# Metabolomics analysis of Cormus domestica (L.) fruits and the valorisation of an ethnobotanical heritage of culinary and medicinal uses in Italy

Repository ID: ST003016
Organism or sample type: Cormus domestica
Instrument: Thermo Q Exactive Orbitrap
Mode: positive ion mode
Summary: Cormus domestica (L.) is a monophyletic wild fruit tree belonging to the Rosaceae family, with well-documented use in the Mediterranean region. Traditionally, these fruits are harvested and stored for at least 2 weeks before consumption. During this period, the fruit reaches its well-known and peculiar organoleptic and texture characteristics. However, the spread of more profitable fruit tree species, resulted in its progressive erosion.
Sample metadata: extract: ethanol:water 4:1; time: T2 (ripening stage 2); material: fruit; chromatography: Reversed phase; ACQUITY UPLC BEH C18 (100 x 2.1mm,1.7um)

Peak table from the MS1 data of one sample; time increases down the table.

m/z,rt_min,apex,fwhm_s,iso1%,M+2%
233.042,0.58,1.2e6,3,-,-
215.052,0.58,7.3e6,5,8,-
174.112,0.58,3.7e6,12,-,-
135.028,0.58,3.2e6,6,-,-
287.076,0.58,2.0e6,8,-,-
74.096,0.58,1.1e6,14,-,-
253.091,0.58,1.0e6,16,-,-
205.070,0.59,9.6e6,5,-,-
130.050,0.59,8.1e6,5,-,-
152.055,0.59,3.4e6,4,19,-
240.144,0.59,3.0e6,4,-,-
321.961,0.59,2.3e6,3,-,-
176.128,0.59,1.8e6,5,-,-
300.128,0.59,1.6e6,5,-,-
152.047,0.59,1.5e6,14,-,-
340.123,0.59,1.3e6,4,-,-
498.150,0.59,1.2e6,4,-,-
170.042,0.59,1.1e6,4,-,-
210.097,0.59,9.7e6,5,8,-
107.070,0.59,4.7e6,7,-,-
268.139,0.59,4.3e6,4,-,-
240.107,0.59,3.8e6,8,-,-
238.128,0.59,3.2e6,4,-,-
492.191,0.59,3.2e6,5,-,-
662.213,0.59,2.1e6,4,31,-
284.170,0.59,1.7e6,12,-,-
293.008,0.59,1.7e6,4,-,-
217.129,0.59,1.6e6,3,-,-
154.002,0.59,1.3e6,3,-,-
340.160,0.59,1.1e6,7,-,-
667.168,0.59,1.1e6,4,-,-
113.023,0.60,1.1e7,21,6,-
130.058,0.60,4.2e6,12,-,-
115.050,0.60,1.1e6,8,-,-
125.023,0.60,7.7e6,15,7,-
497.147,0.60,6.0e6,6,-,-
255.232,0.60,2.4e6,148,-,-
141.018,0.60,2.4e6,15,-,-
196.081,0.60,1.8e6,14,-,-
270.154,0.61,1.7e6,8,-,-
